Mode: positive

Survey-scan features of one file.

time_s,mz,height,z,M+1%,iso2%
28,158.963,6.2e1,-,-,-
42,200.977,3.0e2,-,-,-
42,112.009,2.9e2,-,-,-
42,640.893,2.4e2,-,-,-
42,413.893,1.8e2,-,-,-
42,224.995,1.4e2,-,-,-
42,384.933,1.2e2,-,-,-
42,670.849,1.1e2,-,-,-
42,299.905,9.7e1,-,-,-
42,231.928,8.2e1,-,-,-
42,526.910,7.2e1,-,-,-
43,110.001,7.6e2,-,-,-
43,223.991,4.3e2,-,-,-
43,182.963,4.0e2,-,-,-
43,111.012,2.5e2,-,-,-
43,213.919,2.5e2,-,-,-
43,638.894,2.1e2,-,-,-
43,382.934,1.8e2,-,-,-
43,639.892,1.8e2,-,-,-
43,641.889,1.7e2,-,-,-
43,114.990,1.6e2,-,-,-
43,225.991,1.6e2,-,-,-
43,128.022,1.4e2,-,-,-
43,184.964,1.4e2,-,-,-
43,183.967,1.4e2,-,-,-
43,669.850,1.4e2,-,-,-
43,671.848,1.4e2,-,-,-
43,268.954,1.3e2,-,-,-
43,129.041,1.2e2,-,-,-
43,202.975,1.1e2,-,-,-
43,151.039,1.0e2,-,-,-
43,383.935,1.0e2,-,-,-
43,672.845,9.7e1,-,-,-
43,112.971,8.5e1,-,-,-
43,412.932,7.9e1,-,-,-
43,385.927,7.7e1,-,-,-
43,444.848,7.2e1,-,-,-
43,527.894,6.5e1,-,-,-
43,254.948,2.1e2,-,-,-
43,410.933,8.7e1,-,-,-
43,141.965,6.3e1,-,-,-
44,140.965,2.1e2,-,-,-
44,214.919,8.4e1,-,-,-
44,255.949,6.4e1,-,-,-
46,494.822,7.1e1,-,-,-
46,510.792,2.8e2,-,-,-
46,426.830,2.0e2,-,-,-
46,276.879,1.7e2,-,-,-
46,846.638,1.4e2,-,-,-
46,1016.580,7.9e1,-,-,-
46,746.702,7.3e1,-,-,-
46,428.831,7.1e1,-,-,-
47,274.877,6.8e2,-,-,-
47,528.765,2.7e2,-,-,-
47,610.727,1.7e2,-,-,-
47,512.795,1.3e2,-,-,-
47,862.619,1.2e2,-,-,-
47,930.604,1.1e2,-,-,-
47,764.679,8.4e1,-,-,-
47,546.733,7.7e1,-,-,-
47,1024.549,6.3e1,-,-,-
47,290.849,2.6e3,-,-,-
47,206.884,1.6e3,-,-,-
47,122.924,1.1e3,-,-,-
47,292.852,9.0e2,-,-,-
47,458.777,6.8e2,-,-,-
47,526.765,5.9e2,-,-,-
47,208.889,5.1e2,-,-,-
47,442.804,4.7e2,-,-,-
47,544.738,4.5e2,-,-,-
47,460.776,3.0e2,-,-,-
47,190.916,2.5e2,-,-,-
47,358.843,1.9e2,-,-,-
47,694.692,1.5e2,-,-,-
47,778.653,1.4e2,-,-,-
47,600.713,9.7e1,-,-,-
47,710.669,8.5e1,-,-,-
47,870.583,8.5e1,-,-,-
47,702.649,8.5e1,-,-,-
47,952.547,8.0e1,-,-,-
47,207.896,7.5e1,-,-,-
47,543.747,6.8e1,-,-,-
47,936.566,6.4e1,-,-,-
47,1106.493,6.3e1,-,-,-
48,124.926,2.3e2,-,-,-
48,374.819,1.6e2,-,-,-
48,532.725,1.4e2,-,-,-
48,294.852,1.2e2,-,-,-
48,448.765,8.7e1,-,-,-
48,628.709,8.0e1,-,-,-
49,175.124,7.7e1,-,-,-
49,171.020,5.1e2,-,-,-
49,185.036,4.0e2,-,-,-
49,222.036,2.4e2,-,-,-
49,196.878,8.4e1,-,-,-
50,184.076,2.3e2,-,-,-
50,174.897,1.9e2,-,-,-
50,305.142,1.2e2,-,-,-
50,133.064,1.0e2,-,-,-
50,105.113,8.9e1,-,-,-
50,104.105,4.8e2,-,-,-
51,258.115,1.4e2,-,-,-
51,148.060,5.1e2,-,-,-
51,130.050,3.5e2,1,9,-
51,104.073,1.2e2,-,-,-
51,102.056,9.9e1,-,-,-
52,147.079,2.7e2,-,-,-
52,215.022,1.8e2,-,-,-
52,219.030,1.1e2,-,-,-
53,203.056,7.5e1,-,-,-
53,455.124,4.5e2,-,-,-
54,138.054,3.9e2,-,-,-
54,457.121,6.8e1,-,-,-
55,293.067,4.9e2,-,-,-
55,247.047,1.7e2,-,-,-
56,263.020,3.3e2,-,-,-
56,365.109,7.2e2,1,14,-
56,382.088,6.1e2,-,-,-
56,383.087,5.0e2,1,18,-
56,543.141,4.1e2,1,24,12
56,335.070,3.8e2,-,-,-
56,325.118,3.0e2,-,-,-
56,148.064,1.6e2,-,-,-
56,490.188,1.5e2,-,-,-
56,261.042,1.0e2,-,-,-
56,712.207,8.3e1,-,-,-
56,441.111,7.6e1,-,-,-
56,361.144,6.4e1,-,-,-
57,276.125,2.8e2,-,-,-
57,127.041,2.0e2,-,-,-
57,145.052,1.2e2,-,-,-
57,123.057,1.1e2,-,-,-
57,514.139,1.0e2,-,-,-
57,489.207,9.7e1,-,-,-
57,739.172,9.2e1,-,-,-
57,576.112,8.2e1,-,-,-
57,163.063,7.9e1,-,-,-
57,348.074,6.7e2,-,-,-
57,484.124,2.1e2,-,-,-
59,517.014,7.8e1,-,-,-
61,118.088,1.1e2,-,-,-
77,118.087,1.7e2,-,-,-
78,348.074,6.8e2,1,17,-
85,150.062,1.2e2,-,-,-
85,133.035,8.1e1,-,-,-
88,462.985,9.5e1,-,-,-
88,169.014,2.6e2,-,-,-
88,337.094,2.4e2,-,-,-
88,242.995,1.5e2,-,-,-
88,449.981,1.0e2,-,-,-
88,113.025,7.8e1,-,-,-
88,405.986,7.6e1,-,-,-
88,143.039,7.6e1,1,5,-
88,227.020,7.2e1,-,-,-
88,450.985,6.2e1,-,-,-
89,393.988,3.2e2,1,19,-
89,129.020,2.9e2,-,-,-
89,437.982,2.8e2,-,-,-
89,438.989,2.3e2,-,-,-
89,322.090,8.8e1,-,-,-
89,111.011,8.5e1,-,-,-
89,157.016,7.7e1,-,-,-
89,147.033,6.3e1,-,-,-
90,139.005,2.2e2,-,-,-
90,440.989,7.3e1,-,-,-
90,215.022,6.3e1,-,-,-
99,165.056,2.7e2,-,-,-
100,123.045,2.8e2,1,10,-
101,322.091,1.0e2,-,-,-
106,141.962,7.4e1,-,-,-
109,332.139,1.2e2,-,-,-
110,113.036,8.5e1,-,-,-
112,183.088,9.3e1,-,-,-
112,147.046,8.6e1,-,-,-
112,123.047,8.4e1,-,-,-
112,182.080,5.9e2,-,-,-
112,165.055,4.1e2,-,-,-
112,307.083,3.8e2,2,31,-
112,613.170,3.4e2,1,26,-
112,136.077,2.3e2,1,12,-
112,308.090,1.0e2,-,-,-
113,484.124,1.1e2,-,-,-
113,101.026,7.8e1,-,-,-
113,355.082,6.9e1,-,-,-
113,346.064,7.5e1,-,-,-
117,132.101,4.7e2,1,9,-
117,348.078,2.1e2,-,-,-
118,269.113,2.0e2,1,13,-
119,136.064,2.0e2,1,10,-
123,133.109,6.9e1,1,16,-
148,247.135,6.7e1,-,-,-
153,167.094,1.8e2,1,10,-
153,121.088,1.6e2,-,-,-
153,131.051,7.7e1,-,-,-
162,220.120,4.9e2,-,-,-
163,219.135,1.2e2,-,-,-
166,158.965,8.1e1,-,-,-
167,219.055,8.4e1,-,-,-
171,219.052,7.1e1,-,-,-
176,474.181,2.4e2,-,-,-
